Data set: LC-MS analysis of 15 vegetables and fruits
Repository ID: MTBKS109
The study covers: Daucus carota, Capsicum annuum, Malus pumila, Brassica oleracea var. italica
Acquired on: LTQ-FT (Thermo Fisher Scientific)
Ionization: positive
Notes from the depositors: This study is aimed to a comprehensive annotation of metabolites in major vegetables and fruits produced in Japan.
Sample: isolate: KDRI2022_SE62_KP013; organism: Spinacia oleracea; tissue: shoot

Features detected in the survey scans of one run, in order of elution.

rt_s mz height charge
1612 334.160 1.7e4 -
1612 294.144 1.5e4 -
1612 458.222 1.5e4 -
1615 285.083 1.4e5 -
1615 648.173 1.1e5 1
1615 424.181 3.6e4 -
1615 443.157 1.4e4 -
1620 478.137 1.4e5 1
1620 612.644 1.7e4 -
1624 448.217 4.9e4 -
1624 342.140 3.1e4 -
1624 432.225 2.1e4 -
1629 286.139 1.4e5 1
1629 550.176 6.3e4 -
1633 609.227 7.4e4 -
1633 593.254 2.6e4 -
1633 215.139 1.8e4 -
1637 414.196 2.8e4 -
1637 500.271 2.4e4 -
1637 435.125 1.5e4 -
1641 298.114 2.7e4 -
1647 745.371 6.4e4 1
1647 298.149 6.1e4 -
1647 648.173 5.8e4 -
1647 319.078 5.6e4 -
1647 324.206 3.2e4 -
1647 326.181 2.2e4 -
1652 568.136 2.3e4 -
1652 217.154 1.9e4 -
1657 294.144 4.1e4 -
1657 361.172 2.5e4 -
1657 362.156 2.3e4 -
1662 609.227 8.0e4 1
1662 324.095 7.0e4 -
1662 593.254 2.9e4 -
1666 483.243 7.9e4 1
1666 380.148 2.1e4 -
1666 331.197 1.7e4 -
1666 288.191 1.4e4 -
1671 247.129 4.8e4 -
